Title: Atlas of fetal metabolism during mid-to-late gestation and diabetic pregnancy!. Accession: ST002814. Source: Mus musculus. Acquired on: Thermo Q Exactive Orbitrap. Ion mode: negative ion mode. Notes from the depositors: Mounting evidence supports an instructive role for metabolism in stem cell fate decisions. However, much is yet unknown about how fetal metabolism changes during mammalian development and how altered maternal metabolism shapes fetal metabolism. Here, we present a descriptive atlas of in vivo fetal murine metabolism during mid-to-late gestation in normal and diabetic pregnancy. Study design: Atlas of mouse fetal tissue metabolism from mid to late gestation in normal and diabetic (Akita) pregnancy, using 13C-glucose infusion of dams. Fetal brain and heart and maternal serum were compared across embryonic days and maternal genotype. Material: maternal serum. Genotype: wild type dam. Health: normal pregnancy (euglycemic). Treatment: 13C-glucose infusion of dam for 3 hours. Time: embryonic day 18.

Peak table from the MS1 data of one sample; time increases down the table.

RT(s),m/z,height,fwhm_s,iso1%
320,425.077,6.0e4,21,-
320,422.142,5.7e4,27,-
320,547.061,5.5e4,15,-
320,630.174,4.7e4,104,-
320,121.049,4.5e4,25,-
320,277.014,3.9e4,37,-
320,536.125,3.3e4,12,-
320,326.949,3.2e4,12,-
320,387.104,3.0e4,18,-
320,70.242,2.2e4,34,-
320,297.151,1.7e4,59,-
324,410.124,4.6e5,40,15
324,75.007,3.2e5,40,-
324,477.058,2.3e5,21,15
324,406.070,1.9e5,21,-
324,643.089,1.3e5,24,21
324,607.111,1.1e5,18,-
324,302.014,1.1e5,37,-
324,182.954,9.7e4,74,-
324,599.124,8.3e4,15,-
324,632.149,7.0e4,27,-
324,459.047,5.9e4,15,-
324,581.030,5.6e4,24,-
324,637.081,5.5e4,24,-
324,843.133,5.5e4,18,-
324,99.771,5.3e4,21,-
324,197.080,5.1e4,34,-
324,832.194,4.9e4,21,-
324,298.962,4.8e4,18,-
324,124.974,4.0e4,28,-
324,203.029,4.0e4,15,-
324,403.012,3.8e4,18,-
324,163.114,3.5e4,21,-
324,510.043,3.2e4,21,-
324,485.044,3.0e4,15,-
324,854.175,3.0e4,18,-
324,428.052,2.7e4,24,-
324,186.112,2.6e4,148,-
324,589.016,2.0e4,24,-
324,182.927,1.8e4,31,-
327,199.007,5.3e5,18,6
327,303.010,4.2e5,40,-
327,199.112,3.4e5,24,5
327,199.046,3.3e5,31,-
327,199.069,3.0e5,18,-
327,503.054,2.0e5,24,17
327,199.062,1.8e5,15,-
327,399.051,1.8e5,24,-
327,225.033,1.7e5,34,-
327,317.017,1.6e5,21,-
327,199.049,1.6e5,24,-
327,610.167,1.5e5,24,27
327,182.898,1.4e5,55,-
327,398.872,1.4e5,15,-
327,399.108,1.2e5,18,-
327,629.093,1.2e5,24,-
327,199.051,9.3e4,34,-
327,399.295,9.1e4,24,-
327,242.077,9.1e4,24,-
327,437.036,9.0e4,31,-
327,163.004,7.9e4,15,-
327,78.957,7.4e4,31,-
327,399.174,7.2e4,9,-
327,99.007,6.0e4,18,-
327,821.152,5.8e4,18,-
327,502.058,5.6e4,24,-
327,163.083,5.3e4,28,-
327,184.893,5.2e4,52,-
327,376.066,4.0e4,24,-
327,829.137,3.9e4,15,-
327,222.021,3.4e4,37,-
327,202.118,3.3e4,21,-
327,370.094,3.2e4,21,-
327,628.096,3.2e4,15,-
327,94.969,3.1e4,74,-
327,94.955,2.9e4,104,-
327,155.106,2.3e4,78,-
327,659.062,2.3e4,18,-
327,390.078,2.2e4,21,-
330,146.081,1.6e5,30,-
330,371.090,1.5e5,21,-
330,199.074,1.5e5,18,-
330,182.935,1.4e5,40,-
330,199.058,9.3e4,37,-
330,429.048,8.8e4,31,-
330,182.971,8.7e4,117,-
330,122.974,7.9e4,65,-
330,112.959,6.3e4,283,-
330,184.932,4.6e4,150,-
330,182.996,4.4e4,104,-
330,224.037,4.1e4,31,-
330,206.065,3.9e4,30,-
330,182.974,3.8e4,108,-
330,192.032,2.9e4,56,-
330,377.084,2.6e4,21,-
330,318.930,2.5e4,12,-
330,865.114,2.5e4,15,-
330,510.148,2.2e4,18,-
333,363.073,1.0e5,21,-
333,191.088,5.7e4,31,-
333,163.005,4.8e4,24,-
333,116.065,4.8e4,15,-
333,398.052,4.4e4,15,-
333,129.001,4.3e4,31,-
333,190.070,3.8e4,30,-
333,603.013,3.0e4,34,-
333,182.979,3.0e4,64,-
333,459.018,2.9e4,21,-
333,514.096,2.3e4,37,-
333,145.122,1.5e4,65,-
336,383.045,4.3e5,15,13
336,171.065,4.1e5,31,10
336,85.028,1.9e5,34,-
336,420.126,1.8e5,37,17
336,199.018,1.4e5,21,-
336,443.044,1.2e5,30,-
336,116.056,1.1e5,21,-
336,265.008,1.0e5,37,-
336,569.162,9.8e4,88,41
336,190.990,9.5e4,28,-
336,99.007,9.1e4,25,-
336,191.045,8.7e4,25,-
336,388.079,8.1e4,25,-
336,191.009,7.6e4,28,-
336,373.100,7.4e4,24,-
336,385.086,7.4e4,27,-
336,199.077,6.9e4,21,-
336,261.011,6.6e4,37,-
336,369.059,6.3e4,24,-
336,327.128,6.1e4,24,-
336,236.992,5.5e4,37,-
336,613.151,5.3e4,94,52
336,391.031,5.2e4,15,-
336,182.946,4.3e4,52,-
336,413.044,3.9e4,21,-
336,814.203,3.7e4,40,50
336,184.951,3.4e4,84,-
336,374.147,2.9e4,21,-
336,70.242,2.8e4,67,-
336,305.000,2.3e4,27,-
336,217.014,2.3e4,21,-
336,182.976,2.2e4,98,-
336,172.997,2.1e4,24,-
336,293.587,2.0e4,28,-
339,76.968,1.4e5,416,-
339,187.096,1.4e5,28,14
339,194.028,1.1e5,34,16
339,96.976,1.0e5,240,-
339,435.087,9.7e4,21,-
339,115.002,8.4e4,34,-
339,185.041,8.2e4,31,-
339,451.091,6.9e4,18,-
339,465.087,6.6e4,18,-
339,197.038,5.0e4,31,-
339,379.099,4.6e4,25,-
339,353.039,3.7e4,12,-
339,432.105,3.4e4,21,-
339,345.011,3.4e4,22,-
339,117.067,3.1e4,15,-
339,381.080,2.9e4,15,-
339,247.042,2.9e4,28,-
339,324.992,2.8e4,31,-
339,381.988,2.8e4,40,-
339,144.065,2.5e4,78,-
339,402.969,2.5e4,15,-
339,109.004,2.5e4,21,-
339,261.005,2.5e4,28,-
339,213.048,2.4e4,18,-
339,229.032,2.4e4,21,-
339,378.061,2.1e4,27,-
339,134.034,2.0e4,25,-
339,465.026,2.0e4,21,-
339,402.105,1.7e4,15,-
342,173.055,2.5e5,28,12
342,128.070,2.2e5,25,-
342,293.996,1.7e5,31,-
342,351.069,1.3e5,21,-
342,433.121,1.2e5,19,-
342,450.978,1.2e5,28,20
342,182.954,9.5e4,91,-
342,191.048,9.4e4,28,-
342,116.084,8.6e4,19,-
342,191.011,6.6e4,21,-
342,116.067,6.3e4,12,-
342,91.020,6.2e4,154,-
342,125.034,5.5e4,28,-
342,223.027,4.2e4,34,-
342,280.139,3.9e4,12,-
342,184.951,3.3e4,41,-
342,137.026,3.2e4,116,-
342,102.037,3.0e4,269,-
342,286.990,2.9e4,27,-
342,375.021,2.7e4,12,-
342,318.995,2.7e4,43,-
342,326.982,2.7e4,28,-
342,250.143,2.5e4,240,-
342,226.107,2.2e4,63,-
342,412.107,2.1e4,22,-
342,267.034,2.0e4,15,-
342,233.102,1.6e4,57,-
